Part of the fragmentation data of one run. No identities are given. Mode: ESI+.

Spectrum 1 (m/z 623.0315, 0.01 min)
abundant, > 50 %: 623.032 540.004 | less abundant, 15–50 %: 477.986 558.016 393.964 475.990 455.983 | low abundance, ≤ 15 %: 415.967 413.970 331.944

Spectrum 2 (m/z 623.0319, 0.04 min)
abundant, > 50 %: 623.032 540.004 | less abundant, 15–50 %: 477.985 558.014 475.990 393.964 455.983 | low abundance, ≤ 15 %: 413.971 331.944 541.007

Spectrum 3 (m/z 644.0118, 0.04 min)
abundant, > 50 %: 644.012 | less abundant, 15–50 %: 602.024 | low abundance, ≤ 15 %: 327.213 341.203 622.029 562.011 438.820 599.942 517.998

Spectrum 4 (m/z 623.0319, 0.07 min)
abundant, > 50 %: 623.032 540.004 | less abundant, 15–50 %: 477.986 558.016 393.963 475.990 455.983 | low abundance, ≤ 15 %: 413.971 415.966 331.945

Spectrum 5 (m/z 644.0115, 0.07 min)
abundant, > 50 %: 644.011 | less abundant, 15–50 %: 602.021 | low abundance, ≤ 15 %: 325.201 327.215 304.904 394.845 603.025 240.966 372.887 622.054

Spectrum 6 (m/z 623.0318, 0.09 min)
abundant, > 50 %: 623.031 540.004 | less abundant, 15–50 %: 477.985 558.016 393.963 475.989 455.982 | low abundance, ≤ 15 %: 415.966 413.971 541.007

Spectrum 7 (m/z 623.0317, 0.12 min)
abundant, > 50 %: 623.032 540.003 | less abundant, 15–50 %: 477.985 558.014 393.963 455.984 475.990 | low abundance, ≤ 15 %: 413.971 415.966 541.007

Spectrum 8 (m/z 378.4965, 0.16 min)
abundant, > 50 %: 339.183 | less abundant, 15–50 %: 357.192 | low abundance, ≤ 15 %: 340.190 204.873 133.943 179.085 229.910 307.143 254.903 222.887

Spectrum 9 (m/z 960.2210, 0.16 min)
abundant, > 50 %: 644.012 339.184 | less abundant, 15–50 %: 341.198 645.014 340.189 | low abundance, ≤ 15 %: 342.203 357.196 343.206 167.035 646.010

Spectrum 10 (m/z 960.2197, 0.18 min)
abundant, > 50 %: 644.011 339.184 | less abundant, 15–50 %: 341.197 | low abundance, ≤ 15 %: 340.187 645.011 357.196 622.029 342.200 358.203 343.215

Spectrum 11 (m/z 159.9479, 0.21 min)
abundant, > 50 %: 84.930 | less abundant, 15–50 %: 127.995 109.983 102.943 146.006 | low abundance, ≤ 15 %: 114.998 68.951 81.984 86.961 99.996

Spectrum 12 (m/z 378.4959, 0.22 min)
abundant, > 50 %: 218.967 | less abundant, 15–50 %: 216.934 234.945 198.923 200.956 182.943 220.966 219.968 250.924 214.901

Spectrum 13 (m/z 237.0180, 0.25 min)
abundant, > 50 %: 101.993 99.959 120.005 83.980 58.928 | less abundant, 15–50 %: 170.937 152.925 206.961 220.154 188.949

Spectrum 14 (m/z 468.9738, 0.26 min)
abundant, > 50 %: 275.987 257.974 163.981 181.993 | less abundant, 15–50 %: 276.988 239.963 277.984 293.998 200.005 258.977

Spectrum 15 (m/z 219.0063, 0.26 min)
abundant, > 50 %: 101.993 83.980 120.005 | low abundance, ≤ 15 %: 103.991 102.994 84.982 85.979 122.003 121.005 125.011

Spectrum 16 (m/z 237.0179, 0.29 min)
abundant, > 50 %: 235.201 | low abundance, ≤ 15 %: 99.959 98.068 152.927 220.154 120.058 206.960 58.927 101.992 120.007

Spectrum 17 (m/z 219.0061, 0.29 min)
abundant, > 50 %: 101.993 83.980 | less abundant, 15–50 %: 120.005 | low abundance, ≤ 15 %: 103.990 102.994 172.079 121.008 91.025 130.039 144.057

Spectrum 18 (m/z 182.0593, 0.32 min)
abundant, > 50 %: 105.043 | less abundant, 15–50 %: 103.026 97.942 | low abundance, ≤ 15 %: 77.006 79.023 168.044 113.937 125.946 83.979 94.039

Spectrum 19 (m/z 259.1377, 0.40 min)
abundant, > 50 %: 257.151 259.138 105.043 | less abundant, 15–50 %: 153.079 | low abundance, ≤ 15 %: 106.046 190.933 135.068 103.028 79.023 160.054

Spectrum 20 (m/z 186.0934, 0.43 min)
abundant, > 50 %: 70.033 | less abundant, 15–50 %: 116.045 172.062 | low abundance, ≤ 15 %: 84.931 164.057 149.000 154.050 134.954 116.941 114.100

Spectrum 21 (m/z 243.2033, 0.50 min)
abundant, > 50 %: 184.151 | less abundant, 15–50 %: 95.057 114.077 183.166 226.175 243.202 | low abundance, ≤ 15 %: 185.154 97.048 130.099 72.050

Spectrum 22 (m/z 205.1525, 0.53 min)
abundant, > 50 %: 105.043 | less abundant, 15–50 %: 205.153 | low abundance, ≤ 15 %: 103.026 84.930 137.084 79.024 101.079 106.045 77.009 74.065

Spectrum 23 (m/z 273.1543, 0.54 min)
abundant, > 50 %: 273.153 | less abundant, 15–50 %: 196.077 | low abundance, ≤ 15 %: 136.950 105.043 98.946 154.963 184.940 210.938 271.139 170.939

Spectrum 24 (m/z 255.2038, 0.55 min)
abundant, > 50 %: 196.152 | less abundant, 15–50 %: 114.077 195.167 125.072 238.175 255.204 | low abundance, ≤ 15 %: 197.155 97.048 97.073 107.060

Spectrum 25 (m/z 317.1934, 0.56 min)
abundant, > 50 %: 133.077 145.078 105.043 107.059 131.062 171.096 159.095 161.075 143.063 147.094

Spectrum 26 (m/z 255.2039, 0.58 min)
abundant, > 50 %: 196.151 | less abundant, 15–50 %: 125.072 114.077 195.167 238.177 154.100 255.202 197.156 | low abundance, ≤ 15 %: 72.049 97.073

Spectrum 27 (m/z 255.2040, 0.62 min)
abundant, > 50 %: 196.151 | less abundant, 15–50 %: 125.070 195.167 114.076 255.202 238.178 97.074 | low abundance, ≤ 15 %: 134.933 72.048 199.129

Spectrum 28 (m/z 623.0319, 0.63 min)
abundant, > 50 %: 623.032 540.004 | less abundant, 15–50 %: 477.986 558.015 393.964 475.990 | low abundance, ≤ 15 %: 455.982 415.966 413.971 541.007

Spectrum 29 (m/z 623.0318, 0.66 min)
abundant, > 50 %: 623.032 540.004 | less abundant, 15–50 %: 477.986 558.015 393.964 475.989 455.983 | low abundance, ≤ 15 %: 415.967 413.971 331.944

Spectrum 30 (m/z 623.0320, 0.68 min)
abundant, > 50 %: 623.032 540.004 | less abundant, 15–50 %: 477.986 558.016 393.964 475.990 455.983 | low abundance, ≤ 15 %: 413.971 415.967 541.007

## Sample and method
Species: Cyanobacteria
Instrument: maXis
This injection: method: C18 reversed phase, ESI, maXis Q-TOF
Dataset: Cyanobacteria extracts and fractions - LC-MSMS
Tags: Cyanobacteria
Repository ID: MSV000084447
